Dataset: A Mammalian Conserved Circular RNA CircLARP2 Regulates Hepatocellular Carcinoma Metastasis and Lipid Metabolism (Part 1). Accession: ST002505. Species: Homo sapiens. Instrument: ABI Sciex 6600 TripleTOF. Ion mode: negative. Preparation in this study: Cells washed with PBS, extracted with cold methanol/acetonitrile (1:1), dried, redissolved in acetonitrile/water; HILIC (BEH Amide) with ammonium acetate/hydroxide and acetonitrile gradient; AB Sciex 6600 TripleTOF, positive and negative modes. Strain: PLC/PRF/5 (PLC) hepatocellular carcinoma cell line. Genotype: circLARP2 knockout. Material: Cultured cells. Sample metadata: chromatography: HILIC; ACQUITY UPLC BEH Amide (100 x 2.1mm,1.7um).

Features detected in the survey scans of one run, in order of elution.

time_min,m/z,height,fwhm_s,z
8.33,1645.042,1.6e5,9,1
8.33,1035.482,1.6e5,12,1
8.33,1119.718,1.5e5,4,-
8.33,401.079,1.5e5,21,-
8.35,231.932,7.8e5,20,-
8.35,661.531,7.3e5,8,1
8.35,810.517,4.2e5,18,1
8.35,1081.482,3.5e5,11,1
8.35,885.013,1.6e5,7,-
8.35,890.450,1.5e5,7,-
8.35,1749.043,1.1e5,8,-
8.37,670.529,7.1e5,7,1
8.37,828.482,5.3e5,9,1
8.37,1287.745,4.1e5,8,1
8.37,896.470,2.3e5,6,-
8.37,311.169,1.3e5,34,-
8.37,1463.020,1.1e5,8,-
8.38,706.505,4.4e5,6,-
8.38,806.538,3.0e5,7,1
8.38,1241.742,1.7e5,5,-
8.38,1490.033,1.5e5,6,-
8.38,708.506,1.4e5,4,-
8.38,1166.731,1.0e5,5,-
8.38,325.185,1.0e5,46,-
8.40,804.481,1.8e5,6,-
8.40,1086.684,1.7e5,7,-
8.40,818.558,1.6e5,5,-
8.40,204.956,9.9e4,7,-
8.42,910.507,9.6e5,8,1
8.42,904.490,4.4e5,17,1
8.42,1505.067,3.1e5,15,1
8.42,978.494,3.0e5,8,1
8.42,780.482,3.0e5,19,-
8.42,310.932,2.8e5,9,-
8.42,822.454,2.5e5,14,-
8.42,1572.056,2.0e5,13,1
8.42,1040.466,1.7e5,7,1
8.42,826.490,1.6e5,16,-
8.42,1046.483,1.4e5,5,-
8.42,378.919,1.4e5,7,-
8.42,995.512,1.2e5,6,-
8.42,880.605,1.2e5,4,-
8.44,719.489,9.4e5,10,1
8.44,821.534,4.8e5,18,-
8.44,972.477,3.9e5,7,1
8.44,764.501,3.1e5,7,-
8.44,830.496,2.1e5,16,1
8.44,766.503,1.8e5,21,-
8.44,918.550,1.7e5,6,-
8.44,848.471,1.3e5,17,-
8.44,800.471,1.3e5,5,-
8.44,889.517,1.0e5,6,-
8.45,752.548,2.4e5,14,-
8.45,728.451,1.6e5,4,-
8.45,316.949,1.4e5,9,-
8.45,827.507,1.0e5,17,-
8.47,853.573,3.2e5,10,-
8.47,664.422,1.2e5,6,-
8.47,767.440,1.2e5,5,-
8.49,1463.087,6.4e5,7,1
8.49,895.537,4.2e5,7,1
8.49,1531.075,3.6e5,9,1
8.49,904.535,1.8e5,7,-
8.49,716.519,1.8e5,16,-
8.49,788.526,1.1e5,7,-
8.49,1421.039,1.1e5,4,-
8.51,863.511,5.7e5,8,1
8.51,723.526,5.2e5,7,1
8.51,786.532,3.1e5,27,-
8.51,867.543,2.5e5,6,-
8.51,733.919,2.4e5,7,-
8.51,1548.085,1.9e5,7,1
8.51,779.567,1.5e5,9,-
8.51,769.505,1.3e5,4,-
8.51,915.522,1.1e5,4,-
8.53,1422.109,9.5e5,6,1
8.53,710.479,7.6e5,7,1
8.53,1490.101,6.1e5,7,1
8.53,791.510,5.9e5,8,-
8.53,931.500,4.0e5,10,1
8.53,937.518,3.4e5,10,1
8.53,674.481,2.3e5,7,-
8.53,733.201,1.8e5,6,-
8.53,778.563,1.8e5,8,-
8.53,1387.801,1.4e5,5,-
8.53,833.559,1.4e5,12,-
8.53,780.542,1.4e5,7,-
8.53,879.480,1.2e5,4,-
8.53,687.548,9.6e4,5,-
8.54,869.530,1.2e6,10,1
8.54,790.505,6.2e5,10,-
8.54,797.537,5.1e5,21,-
8.54,706.505,4.5e5,8,1
8.54,1489.102,3.6e5,5,-
8.54,1558.087,3.4e5,6,1
8.54,999.488,2.0e5,7,1
8.54,856.513,1.8e5,11,-
8.54,1005.504,1.5e5,6,-
8.56,765.578,7.2e5,7,1
8.56,741.530,5.9e5,24,-
8.56,696.544,4.9e5,8,1
8.56,878.583,2.5e5,8,1
8.56,900.580,2.3e5,15,1
8.56,1557.093,1.6e5,13,-
8.56,813.492,1.4e5,9,-
8.56,1438.073,1.1e5,7,-
8.56,885.499,1.0e5,10,-
8.58,1125.694,3.4e5,7,1
8.58,808.554,3.4e5,9,1
8.58,1079.688,2.6e5,6,1
8.58,1425.069,2.0e5,4,1
8.58,671.468,1.5e5,11,-
8.58,1494.063,1.5e5,8,-
8.58,1004.511,1.0e5,23,-
8.58,1530.079,9.9e4,22,-
8.59,892.603,1.2e6,6,1
8.59,846.598,4.5e5,7,1
8.59,726.487,1.2e5,6,-
8.62,804.506,6.3e5,7,1
8.62,754.467,5.4e5,12,1
8.62,854.498,3.1e5,7,1
8.62,939.526,3.0e5,8,-
8.62,872.491,2.0e5,6,1
8.62,1581.095,1.8e5,10,1
8.62,960.587,1.2e5,5,-
8.63,1339.739,9.4e5,7,1
8.63,951.525,6.4e5,9,-
8.63,1516.055,1.8e5,8,1
8.63,791.595,1.7e5,6,1
8.63,930.552,1.5e5,6,-
8.63,1466.034,1.4e5,5,-
8.63,1604.093,1.4e5,20,1
8.63,1555.083,1.4e5,6,-
8.63,816.438,1.3e5,7,-
8.63,492.368,1.1e5,6,-
8.65,960.523,4.7e5,6,1
8.65,924.630,4.3e5,7,1
8.65,814.519,1.8e5,6,-
8.65,1407.727,1.7e5,7,1
8.65,1355.710,1.0e5,6,-
8.67,954.506,2.0e5,8,1
8.67,1261.723,1.9e5,7,1
8.67,1639.086,1.5e5,6,1
8.67,878.625,1.5e5,5,-
8.67,1293.733,1.3e5,7,1
8.67,1028.511,1.1e5,4,-
8.67,778.507,1.0e5,7,-
8.68,1084.666,9.6e5,7,1
8.68,820.517,8.3e5,9,-
8.68,927.525,8.3e5,8,1
8.68,785.518,6.0e5,24,-
8.68,804.479,5.4e5,6,1
8.68,854.596,4.5e5,7,1
8.68,1038.661,2.8e5,7,-
8.68,995.513,2.1e5,8,1
8.68,780.579,1.7e5,9,1
8.68,1580.093,1.7e5,13,-
8.68,1152.655,1.2e5,7,-
8.70,821.520,1.1e6,8,1
8.70,989.495,1.9e5,7,-
8.70,700.543,1.6e5,7,-
8.70,316.949,1.0e5,27,-
8.72,806.558,1.5e5,10,-
8.72,1228.756,1.4e5,11,-
8.72,1542.072,1.2e5,6,1
8.72,796.554,1.1e5,5,-
8.73,759.568,1.1e6,8,1
8.73,918.551,6.7e5,10,1
8.73,648.500,3.2e5,7,1
8.73,782.537,2.3e5,9,1
8.73,1492.059,2.1e5,12,1
8.73,699.547,2.0e5,7,-
8.73,935.568,1.9e5,8,1
8.73,980.521,1.7e5,7,-
8.73,778.564,1.6e5,9,1
8.73,470.369,1.3e5,5,-
8.73,552.501,1.2e5,5,-
8.73,904.492,1.1e5,14,-
8.73,1560.046,1.0e5,15,1
8.73,762.924,9.7e4,7,-
8.75,732.522,4.7e5,20,-
8.75,792.518,4.7e5,10,1
8.75,721.506,4.6e5,7,-
8.75,598.507,3.3e5,7,1
8.75,664.422,2.9e5,6,1
8.75,694.432,2.3e5,7,-
8.75,846.532,2.3e5,10,-
8.75,966.494,2.1e5,8,-
8.75,986.539,2.0e5,11,1
8.75,1568.095,1.8e5,9,1
8.75,1577.067,1.5e5,9,1
8.75,786.471,1.4e5,7,-
8.75,1548.047,1.1e5,9,1
8.75,1028.465,1.0e5,7,-
8.75,762.153,9.8e4,6,-
8.77,718.484,1.2e6,8,1
8.77,898.506,5.2e5,10,1
8.77,1481.078,3.9e5,6,1
8.77,752.501,2.8e5,8,1
8.77,1518.078,2.7e5,8,1
